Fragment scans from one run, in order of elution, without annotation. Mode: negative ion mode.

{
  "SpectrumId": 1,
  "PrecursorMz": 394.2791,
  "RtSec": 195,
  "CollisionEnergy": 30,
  "peakList": [[344.4108,89.21],[298.3995,99.17],[239.7051,84.33],[229.1585,100.00],[139.0979,81.59],[97.6752,97.66],[93.5551,80.52]]
}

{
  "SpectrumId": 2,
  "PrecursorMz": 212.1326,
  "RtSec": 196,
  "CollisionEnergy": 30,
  "peakList": [[212.1355,7.75],[156.0109,21.09],[148.1115,100.00],[146.0959,53.20],[140.9998,32.72],[136.0418,23.10],[134.0264,6.25],[92.0489,34.04]]
}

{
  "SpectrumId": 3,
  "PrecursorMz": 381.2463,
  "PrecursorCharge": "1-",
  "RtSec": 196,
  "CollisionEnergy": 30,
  "peakList": [[375.4276,4.35],[346.3954,4.13],[285.2708,3.95],[283.2631,100.00],[226.8830,4.24],[217.0360,6.72],[217.0023,22.35],[199.1842,3.75],[199.1637,12.48],[174.9507,4.36]]
}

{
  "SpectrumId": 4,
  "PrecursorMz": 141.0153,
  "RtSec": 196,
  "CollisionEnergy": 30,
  "peakList": [[129.7599,99.56],[100.0116,100.00]]
}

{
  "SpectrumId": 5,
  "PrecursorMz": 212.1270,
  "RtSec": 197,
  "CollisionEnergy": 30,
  "peakList": [[156.0110,21.58],[148.1115,100.00],[146.0959,47.48],[141.0000,35.06],[136.0423,21.97],[134.0264,5.51],[92.0489,32.55]]
}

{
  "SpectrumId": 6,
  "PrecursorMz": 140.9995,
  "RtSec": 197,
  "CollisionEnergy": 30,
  "peakList": [[118.3875,81.64],[87.7620,86.23],[83.4757,74.80],[72.3058,88.62],[72.2740,100.00],[71.2266,71.44]]
}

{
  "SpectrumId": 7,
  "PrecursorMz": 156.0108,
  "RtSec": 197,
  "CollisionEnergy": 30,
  "peakList": [[156.0109,100.00],[95.0394,1.12],[92.0489,45.19],[79.9796,2.24]]
}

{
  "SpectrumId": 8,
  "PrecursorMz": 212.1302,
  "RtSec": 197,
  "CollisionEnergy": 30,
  "peakList": [[156.0106,20.47],[148.1116,100.00],[146.0959,45.66],[140.9999,30.36],[136.0418,18.68],[92.0489,27.44]]
}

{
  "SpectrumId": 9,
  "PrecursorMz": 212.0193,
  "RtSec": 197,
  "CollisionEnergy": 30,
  "peakList": [[156.0107,20.44],[148.1115,100.00],[146.0960,49.80],[140.9998,34.96],[136.0421,22.73],[134.0266,4.53],[92.0489,30.80]]
}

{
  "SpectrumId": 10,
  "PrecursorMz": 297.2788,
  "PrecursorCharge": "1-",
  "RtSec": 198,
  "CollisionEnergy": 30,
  "peakList": [[297.2785,100.00],[201.2084,0.66]]
}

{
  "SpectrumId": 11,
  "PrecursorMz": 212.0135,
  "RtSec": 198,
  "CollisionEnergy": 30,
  "peakList": [[212.0143,6.51],[156.0109,21.39],[148.1116,100.00],[146.0958,50.72],[140.9999,32.16],[136.0420,22.28],[92.0488,33.33]]
}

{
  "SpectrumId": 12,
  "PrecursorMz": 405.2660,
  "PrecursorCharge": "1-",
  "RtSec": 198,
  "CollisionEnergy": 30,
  "peakList": [[344.8758,6.21],[309.3186,3.96],[309.2785,100.00],[254.9052,2.56],[201.2241,2.67]]
}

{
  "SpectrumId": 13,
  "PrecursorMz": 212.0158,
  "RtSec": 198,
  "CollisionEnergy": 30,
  "peakList": [[156.0108,21.54],[148.1115,100.00],[146.0958,46.22],[140.9999,34.82],[136.0420,21.57],[134.0267,5.13],[92.0490,30.20]]
}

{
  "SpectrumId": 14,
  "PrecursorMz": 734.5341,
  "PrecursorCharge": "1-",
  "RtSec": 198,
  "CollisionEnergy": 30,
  "peakList": [[734.5353,100.00],[715.4009,2.00],[404.3162,3.45],[354.9160,1.82],[221.2478,1.68],[74.0231,55.76]]
}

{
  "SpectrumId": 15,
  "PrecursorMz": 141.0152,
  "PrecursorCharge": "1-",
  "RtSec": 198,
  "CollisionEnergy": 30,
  "peakList": [[141.0186,100.00],[129.1748,57.96],[109.1292,63.04],[104.2725,55.71],[90.3194,59.96],[80.8016,60.69],[80.5382,62.26]]
}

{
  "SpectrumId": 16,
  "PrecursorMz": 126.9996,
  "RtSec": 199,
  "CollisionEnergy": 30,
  "peakList": [[112.3224,83.86],[107.3446,100.00]]
}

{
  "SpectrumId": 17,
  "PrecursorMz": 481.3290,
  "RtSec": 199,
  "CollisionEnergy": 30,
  "peakList": [[391.2337,100.00],[377.4007,57.52],[213.2651,50.05],[193.8295,47.29],[131.1682,44.90]]
}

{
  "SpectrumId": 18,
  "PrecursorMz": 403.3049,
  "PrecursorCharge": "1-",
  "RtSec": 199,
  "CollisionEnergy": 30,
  "peakList": [[403.3074,100.00],[387.2744,17.70],[369.8938,12.98],[304.2095,18.97],[273.7376,12.17],[241.1171,13.83],[197.8031,53.96],[195.1717,12.85],[154.0124,12.11],[117.0349,15.86],[70.0255,11.21]]
}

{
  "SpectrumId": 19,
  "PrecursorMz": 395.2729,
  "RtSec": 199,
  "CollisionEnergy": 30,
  "peakList": [[300.0532,65.09],[297.2805,100.00],[274.0452,68.75],[228.9330,68.70],[203.0585,96.14],[178.0982,76.12],[138.0628,68.31]]
}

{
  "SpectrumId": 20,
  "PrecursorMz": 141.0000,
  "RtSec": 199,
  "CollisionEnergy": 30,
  "peakList": [[73.6614,100.00]]
}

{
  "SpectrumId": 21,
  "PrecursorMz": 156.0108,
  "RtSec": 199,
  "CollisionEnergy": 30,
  "peakList": [[156.0108,100.00],[92.0952,1.10],[92.0489,42.26],[79.9793,2.03],[78.9720,1.57]]
}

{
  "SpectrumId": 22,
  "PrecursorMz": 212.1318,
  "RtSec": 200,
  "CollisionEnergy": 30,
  "peakList": [[156.0109,22.80],[148.1115,100.00],[146.0959,51.20],[141.0001,31.11],[136.0420,22.08],[134.0265,5.42],[92.0489,35.18]]
}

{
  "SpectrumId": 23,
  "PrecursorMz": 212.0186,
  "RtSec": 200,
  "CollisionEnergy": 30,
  "peakList": [[156.0108,21.35],[148.1116,100.00],[146.0959,50.20],[141.0000,34.24],[136.0421,26.61],[134.0266,6.72],[92.0489,34.92]]
}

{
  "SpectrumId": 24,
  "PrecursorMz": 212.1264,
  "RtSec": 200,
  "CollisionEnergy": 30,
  "peakList": [[212.1233,7.47],[156.0109,24.09],[148.1115,100.00],[146.0959,46.72],[140.9998,35.99],[136.0423,18.62],[134.0264,6.15],[92.0489,31.78]]
}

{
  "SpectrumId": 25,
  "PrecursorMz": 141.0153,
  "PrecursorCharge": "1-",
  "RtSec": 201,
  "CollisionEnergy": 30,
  "peakList": [[132.9011,77.69],[128.7910,75.93],[96.3553,73.05],[92.4592,76.51],[88.9228,100.00]]
}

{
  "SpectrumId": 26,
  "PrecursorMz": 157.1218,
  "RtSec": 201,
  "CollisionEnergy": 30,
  "peakList": [[157.1217,100.00],[152.1548,2.61],[113.9246,63.67],[113.0955,2.68],[98.9374,15.52],[96.9750,3.76],[93.0522,5.29],[75.0070,4.17]]
}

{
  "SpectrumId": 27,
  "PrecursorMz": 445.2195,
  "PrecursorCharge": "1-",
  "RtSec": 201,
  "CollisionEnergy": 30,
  "peakList": [[403.7005,44.96],[331.2650,100.00],[304.2124,54.41],[241.0672,49.34],[201.1131,86.88],[122.0196,48.76]]
}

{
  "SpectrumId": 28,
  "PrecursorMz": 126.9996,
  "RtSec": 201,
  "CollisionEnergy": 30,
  "peakList": [[104.7472,100.00],[104.5530,89.62]]
}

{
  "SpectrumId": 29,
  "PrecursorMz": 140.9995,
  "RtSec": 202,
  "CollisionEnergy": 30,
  "peakList": [[137.4653,78.22],[106.5010,97.85],[98.6995,100.00],[81.3117,84.72]]
}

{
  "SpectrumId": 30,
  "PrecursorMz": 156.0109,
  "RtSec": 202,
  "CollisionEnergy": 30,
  "peakList": [[156.0109,100.00],[92.0490,46.12],[79.9795,1.40],[78.9718,1.50]]
}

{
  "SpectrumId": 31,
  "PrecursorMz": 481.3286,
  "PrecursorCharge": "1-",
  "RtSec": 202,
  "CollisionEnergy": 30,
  "peakList": [[391.2326,100.00],[367.8313,26.37],[313.0107,23.02],[273.1817,26.07]]
}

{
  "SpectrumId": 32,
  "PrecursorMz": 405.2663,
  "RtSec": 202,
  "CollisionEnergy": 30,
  "peakList": [[402.0168,5.13],[344.8755,9.23],[309.2787,100.00],[254.9049,16.56],[203.0472,6.19]]
}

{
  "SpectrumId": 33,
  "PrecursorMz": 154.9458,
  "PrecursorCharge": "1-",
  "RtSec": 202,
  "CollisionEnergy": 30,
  "peakList": [[154.9458,100.00],[72.9913,1.03]]
}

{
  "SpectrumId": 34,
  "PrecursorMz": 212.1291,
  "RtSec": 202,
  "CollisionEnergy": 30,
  "peakList": [[156.0107,18.09],[148.1116,100.00],[146.0959,48.66],[140.9999,37.80],[136.0421,22.26],[134.0269,4.79],[92.0489,32.78]]
}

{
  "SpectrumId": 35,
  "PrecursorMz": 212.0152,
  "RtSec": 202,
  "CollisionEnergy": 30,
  "peakList": [[212.0126,6.84],[156.0109,22.51],[148.1116,100.00],[146.0959,48.95],[141.0000,33.26],[136.0421,24.36],[134.0267,8.31],[92.0490,32.01]]
}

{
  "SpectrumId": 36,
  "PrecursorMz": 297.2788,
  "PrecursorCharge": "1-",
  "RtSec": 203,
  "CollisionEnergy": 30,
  "peakList": [[297.2786,100.00],[74.3179,1.12]]
}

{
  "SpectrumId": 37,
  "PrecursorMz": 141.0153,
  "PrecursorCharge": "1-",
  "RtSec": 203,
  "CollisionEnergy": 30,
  "peakList": [[125.6816,100.00],[118.8814,98.10]]
}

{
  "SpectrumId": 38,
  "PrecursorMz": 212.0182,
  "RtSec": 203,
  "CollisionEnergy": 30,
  "peakList": [[156.0107,21.32],[148.1115,100.00],[146.0957,44.44],[140.9999,35.96],[136.0420,24.33],[134.0264,5.63],[92.0490,31.85]]
}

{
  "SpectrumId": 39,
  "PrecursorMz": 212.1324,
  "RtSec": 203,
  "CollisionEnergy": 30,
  "peakList": [[156.0107,22.22],[148.1115,100.00],[146.0959,48.68],[140.9997,34.45],[136.0421,25.22],[134.0265,5.36],[92.0489,30.20]]
}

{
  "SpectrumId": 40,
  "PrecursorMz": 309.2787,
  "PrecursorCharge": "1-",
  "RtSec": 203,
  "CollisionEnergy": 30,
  "peakList": [[309.3632,0.67],[309.2787,100.00],[309.1744,0.61]]
}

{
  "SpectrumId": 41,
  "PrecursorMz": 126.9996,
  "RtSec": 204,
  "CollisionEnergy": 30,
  "peakList": [[124.4536,96.93],[82.4719,100.00],[78.6226,93.79]]
}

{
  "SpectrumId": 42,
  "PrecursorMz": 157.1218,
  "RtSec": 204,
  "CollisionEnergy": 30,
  "peakList": [[157.1219,100.00],[113.9247,66.31],[98.9372,11.77],[96.9743,5.09],[93.0523,6.10],[75.0073,3.33]]
}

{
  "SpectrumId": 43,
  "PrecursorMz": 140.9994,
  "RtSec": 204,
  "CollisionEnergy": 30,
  "peakList": [[127.3456,79.68],[96.6075,93.36],[92.3561,100.00],[87.7505,94.10]]
}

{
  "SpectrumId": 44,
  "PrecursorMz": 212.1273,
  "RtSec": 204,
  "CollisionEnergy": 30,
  "peakList": [[156.0110,21.37],[148.1116,100.00],[146.0957,50.62],[140.9998,36.13],[136.0421,25.76],[92.0489,36.01]]
}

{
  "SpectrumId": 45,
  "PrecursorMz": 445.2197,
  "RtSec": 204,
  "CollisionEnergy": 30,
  "peakList": [[331.2695,80.26],[298.8731,69.54],[247.1140,76.61],[203.0593,100.00]]
}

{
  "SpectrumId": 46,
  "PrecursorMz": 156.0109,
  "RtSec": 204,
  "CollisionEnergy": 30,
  "peakList": [[156.0108,100.00],[92.0489,43.65],[79.9795,3.42],[78.9716,2.07]]
}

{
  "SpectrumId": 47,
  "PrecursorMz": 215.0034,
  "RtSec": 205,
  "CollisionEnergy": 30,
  "peakList": [[196.9932,9.09],[172.9565,17.50],[154.9457,100.00],[149.1149,22.08],[147.0991,7.66],[143.9988,2.61],[138.0377,2.53],[93.0519,5.19]]
}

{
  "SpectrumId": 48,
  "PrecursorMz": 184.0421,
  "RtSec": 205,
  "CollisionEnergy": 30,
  "peakList": [[184.0420,100.00],[166.0316,9.75],[142.0762,1.86],[94.9787,3.11],[76.9683,2.47]]
}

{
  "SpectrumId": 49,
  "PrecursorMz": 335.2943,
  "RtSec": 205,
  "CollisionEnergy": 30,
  "peakList": [[335.2944,100.00],[252.8965,3.56],[203.0513,3.34],[179.7652,2.25],[121.5270,2.19],[99.7857,2.13]]
}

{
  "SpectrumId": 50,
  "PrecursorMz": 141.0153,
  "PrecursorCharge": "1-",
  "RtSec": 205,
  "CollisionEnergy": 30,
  "peakList": [[141.0190,100.00],[128.2871,79.59],[107.8566,82.47]]
}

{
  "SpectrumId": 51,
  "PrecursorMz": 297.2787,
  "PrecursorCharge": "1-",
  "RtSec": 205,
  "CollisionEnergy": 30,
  "peakList": [[297.2785,100.00],[286.1790,0.56]]
}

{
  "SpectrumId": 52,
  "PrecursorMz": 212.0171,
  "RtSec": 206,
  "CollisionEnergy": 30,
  "peakList": [[156.0107,22.71],[148.1116,100.00],[146.0958,47.26],[140.9998,32.84],[136.0421,26.29],[134.0262,5.51],[92.0489,29.94]]
}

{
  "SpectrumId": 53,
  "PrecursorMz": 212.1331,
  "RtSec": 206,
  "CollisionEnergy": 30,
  "peakList": [[212.1366,7.85],[156.0109,22.97],[148.1115,100.00],[146.0959,47.73],[141.0001,35.00],[136.0420,25.66],[134.0265,5.43],[92.0489,34.78]]
}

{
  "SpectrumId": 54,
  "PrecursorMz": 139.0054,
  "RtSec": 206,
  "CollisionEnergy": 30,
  "peakList": [[139.0054,31.42],[99.0343,4.23],[96.9585,100.00],[89.9566,3.87]]
}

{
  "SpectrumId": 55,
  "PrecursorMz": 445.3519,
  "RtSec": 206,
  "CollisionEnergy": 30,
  "peakList": [[445.3522,100.00],[440.4901,4.79],[331.2659,20.12],[319.7159,5.54],[313.2554,6.13],[238.9710,5.06],[164.0324,4.53],[76.9539,5.89]]
}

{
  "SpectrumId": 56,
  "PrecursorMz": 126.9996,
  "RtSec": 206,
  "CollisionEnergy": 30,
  "peakList": [[123.8218,91.83],[116.6804,100.00],[72.3665,77.60]]
}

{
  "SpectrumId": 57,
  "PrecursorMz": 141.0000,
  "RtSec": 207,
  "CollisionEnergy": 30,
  "peakList": [[111.3152,95.26],[90.2163,100.00]]
}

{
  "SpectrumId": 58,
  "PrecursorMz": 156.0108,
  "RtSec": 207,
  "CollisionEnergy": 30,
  "peakList": [[156.0108,100.00],[92.0489,49.02],[79.9796,1.50],[78.9717,1.79]]
}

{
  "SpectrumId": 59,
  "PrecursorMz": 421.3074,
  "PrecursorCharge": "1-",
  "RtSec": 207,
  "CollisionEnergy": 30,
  "peakList": [[270.9249,100.00],[203.0577,77.59],[123.2790,46.58],[82.7353,47.39],[80.3380,46.34],[74.2849,43.43]]
}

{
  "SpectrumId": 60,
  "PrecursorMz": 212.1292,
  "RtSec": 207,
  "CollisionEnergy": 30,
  "peakList": [[212.1317,5.33],[156.0108,22.59],[148.1116,100.00],[146.0958,47.45],[140.9998,31.33],[136.0422,23.41],[92.0490,33.00]]
}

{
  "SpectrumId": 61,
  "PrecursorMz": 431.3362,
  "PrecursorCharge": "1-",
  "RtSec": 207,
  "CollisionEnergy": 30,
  "peakList": [[412.8239,100.00],[341.2462,22.24],[136.0710,20.09],[124.1264,23.44],[117.0348,88.23],[107.8563,22.77]]
}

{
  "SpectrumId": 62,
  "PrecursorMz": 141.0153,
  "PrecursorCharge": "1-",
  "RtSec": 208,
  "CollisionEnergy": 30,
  "peakList": [[113.4452,91.65],[110.6075,96.48],[108.3436,93.21],[94.8605,100.00],[70.8974,81.40]]
}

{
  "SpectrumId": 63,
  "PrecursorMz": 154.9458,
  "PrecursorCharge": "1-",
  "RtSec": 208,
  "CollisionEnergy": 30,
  "peakList": [[154.9457,100.00],[72.9914,1.23]]
}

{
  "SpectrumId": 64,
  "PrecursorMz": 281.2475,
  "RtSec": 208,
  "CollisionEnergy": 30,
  "peakList": [[281.2473,100.00]]
}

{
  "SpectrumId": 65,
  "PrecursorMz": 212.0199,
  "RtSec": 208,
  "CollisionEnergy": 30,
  "peakList": [[156.0108,22.58],[148.1115,100.00],[146.0959,46.40],[140.9999,34.78],[136.0419,23.89],[134.0264,6.17],[92.0490,31.00]]
}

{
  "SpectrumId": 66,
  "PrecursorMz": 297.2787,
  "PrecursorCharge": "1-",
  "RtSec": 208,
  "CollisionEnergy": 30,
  "peakList": [[297.2785,100.00],[74.3176,1.23]]
}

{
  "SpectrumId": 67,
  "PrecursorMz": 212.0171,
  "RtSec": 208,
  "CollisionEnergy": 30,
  "peakList": [[212.0134,6.83],[197.0898,7.35],[156.0107,19.25],[148.1115,100.00],[146.0959,49.82],[140.9998,31.36],[136.0421,22.65],[134.0267,5.49],[92.0489,29.67]]
}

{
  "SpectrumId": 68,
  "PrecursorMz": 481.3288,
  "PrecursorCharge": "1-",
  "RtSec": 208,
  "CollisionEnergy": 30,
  "peakList": [[469.3090,24.49],[391.2337,100.00],[327.6535,26.34],[107.9574,19.76]]
}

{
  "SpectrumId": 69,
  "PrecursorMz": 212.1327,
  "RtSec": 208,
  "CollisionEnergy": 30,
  "peakList": [[212.1352,7.98],[156.0108,18.79],[148.1115,100.00],[146.0959,48.68],[140.9998,34.05],[136.0421,24.82],[134.0266,4.86],[92.0489,29.68]]
}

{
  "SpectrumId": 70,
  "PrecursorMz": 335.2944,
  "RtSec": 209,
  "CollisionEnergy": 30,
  "peakList": [[335.2943,100.00],[252.8969,1.43],[216.4304,1.12],[202.6492,1.70],[135.5309,1.14],[82.7162,1.15]]
}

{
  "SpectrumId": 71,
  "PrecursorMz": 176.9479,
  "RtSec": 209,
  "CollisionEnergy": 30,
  "peakList": [[176.9480,18.97],[158.9371,8.44],[156.9414,100.00],[94.9787,8.31]]
}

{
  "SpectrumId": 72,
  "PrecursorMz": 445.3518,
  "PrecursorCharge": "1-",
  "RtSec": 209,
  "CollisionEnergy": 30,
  "peakList": [[445.3519,100.00],[423.3089,6.71],[415.3092,6.09],[331.2670,13.89],[313.2541,9.14],[252.2859,5.98],[73.9701,7.51]]
}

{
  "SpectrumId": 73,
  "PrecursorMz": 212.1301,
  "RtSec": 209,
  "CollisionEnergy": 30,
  "peakList": [[156.0111,21.57],[148.1116,100.00],[146.0959,48.47],[141.0000,36.98],[136.0422,24.82],[92.0489,34.60]]
}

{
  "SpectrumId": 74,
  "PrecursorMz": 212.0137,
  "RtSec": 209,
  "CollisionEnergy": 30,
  "peakList": [[156.0109,20.46],[148.1115,100.00],[146.0959,49.35],[140.9998,30.88],[136.0421,24.49],[134.0264,5.20],[92.0489,29.97]]
}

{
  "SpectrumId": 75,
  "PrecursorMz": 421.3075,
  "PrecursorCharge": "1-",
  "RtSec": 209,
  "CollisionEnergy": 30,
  "peakList": [[339.9991,55.76],[304.2085,100.00],[270.9251,97.36],[160.2251,59.18],[136.6591,48.80],[126.5815,49.12]]
}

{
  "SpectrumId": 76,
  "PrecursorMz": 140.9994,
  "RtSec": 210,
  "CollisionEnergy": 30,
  "peakList": [[106.4139,95.85],[92.5498,82.76],[81.3614,100.00]]
}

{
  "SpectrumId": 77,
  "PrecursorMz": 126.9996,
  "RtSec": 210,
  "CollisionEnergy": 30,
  "peakList": [[100.5530,100.00]]
}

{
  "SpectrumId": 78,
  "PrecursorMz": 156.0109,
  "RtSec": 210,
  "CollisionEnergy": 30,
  "peakList": [[156.0108,100.00],[121.0372,1.02],[92.0489,47.53],[79.9798,3.03],[78.9718,3.86]]
}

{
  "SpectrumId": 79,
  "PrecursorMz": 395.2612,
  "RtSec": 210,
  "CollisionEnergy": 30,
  "peakList": [[297.2789,100.00],[139.8907,4.30],[122.2794,5.06],[90.7496,4.21],[87.6764,4.15],[70.5503,4.90]]
}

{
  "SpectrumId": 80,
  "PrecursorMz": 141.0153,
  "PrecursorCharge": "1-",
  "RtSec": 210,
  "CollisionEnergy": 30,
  "peakList": [[101.5269,99.45],[70.3401,100.00]]
}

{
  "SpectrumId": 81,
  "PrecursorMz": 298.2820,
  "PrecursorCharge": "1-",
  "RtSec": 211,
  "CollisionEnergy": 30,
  "peakList": [[298.2820,100.00],[262.3074,1.10],[262.0193,1.18],[184.0424,24.43],[166.0311,2.20],[104.9956,1.07]]
}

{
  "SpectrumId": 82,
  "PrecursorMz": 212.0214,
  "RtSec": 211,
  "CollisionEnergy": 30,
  "peakList": [[156.0106,24.74],[148.1115,100.00],[146.0958,46.69],[140.9999,32.98],[136.0421,24.75],[134.0265,5.59],[92.0489,35.12]]
}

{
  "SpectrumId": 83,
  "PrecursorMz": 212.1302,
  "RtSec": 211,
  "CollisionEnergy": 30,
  "peakList": [[156.0109,21.83],[148.1115,100.00],[146.0959,45.42],[140.9998,34.04],[136.0421,23.13],[134.0262,5.15],[92.0490,31.77]]
}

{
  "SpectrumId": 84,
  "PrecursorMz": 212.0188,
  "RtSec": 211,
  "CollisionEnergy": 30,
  "peakList": [[156.0110,23.03],[148.1115,100.00],[146.0959,41.80],[140.9999,33.07],[136.0421,25.46],[134.0267,6.15],[92.0489,32.43]]
}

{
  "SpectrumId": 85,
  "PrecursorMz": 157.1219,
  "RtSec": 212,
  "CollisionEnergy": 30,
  "peakList": [[157.1218,100.00],[113.9245,53.03],[98.9377,6.15],[96.9751,4.27],[93.0523,3.86],[75.0071,6.54]]
}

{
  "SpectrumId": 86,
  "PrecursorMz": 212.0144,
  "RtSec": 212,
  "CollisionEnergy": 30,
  "peakList": [[212.0133,7.59],[156.0108,24.61],[148.1115,100.00],[146.0960,51.16],[141.0000,32.09],[136.0421,22.67],[134.0268,6.30],[92.0490,33.59]]
}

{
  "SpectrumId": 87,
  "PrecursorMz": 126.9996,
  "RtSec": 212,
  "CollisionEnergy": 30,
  "peakList": [[125.4774,100.00],[73.0829,99.07]]
}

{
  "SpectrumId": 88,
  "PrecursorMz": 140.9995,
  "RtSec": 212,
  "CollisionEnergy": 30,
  "peakList": [[121.9990,82.03],[117.8487,87.21],[113.1552,81.20],[112.0797,84.72],[110.1383,71.24],[107.9295,87.99],[94.8624,97.31],[92.9419,86.38],[92.9006,78.76],[91.9490,100.00],[84.9570,83.74],[73.0865,82.08],[70.0031,91.70]]
}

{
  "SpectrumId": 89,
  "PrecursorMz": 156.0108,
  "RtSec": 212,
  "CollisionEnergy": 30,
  "peakList": [[156.0109,100.00],[92.0490,47.34],[79.9796,1.41],[78.9721,1.40]]
}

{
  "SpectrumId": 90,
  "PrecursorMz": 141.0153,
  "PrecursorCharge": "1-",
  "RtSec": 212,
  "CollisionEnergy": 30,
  "peakList": [[141.0182,100.00],[130.3559,62.94],[93.0594,61.18],[90.6326,64.84]]
}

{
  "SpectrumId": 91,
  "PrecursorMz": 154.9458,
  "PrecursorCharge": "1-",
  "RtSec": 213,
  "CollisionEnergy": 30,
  "peakList": [[154.9458,100.00],[72.9914,2.83]]
}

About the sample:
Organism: Homo sapiens
Instrument: Thermo Q Exactive Plus Orbitrap
Study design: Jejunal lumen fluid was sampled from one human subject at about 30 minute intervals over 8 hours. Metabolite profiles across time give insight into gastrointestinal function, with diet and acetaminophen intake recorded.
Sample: time: time point 17; method: CSH, negative mode; material: jejunum lumen supernatant; factor: Time point 17
Title: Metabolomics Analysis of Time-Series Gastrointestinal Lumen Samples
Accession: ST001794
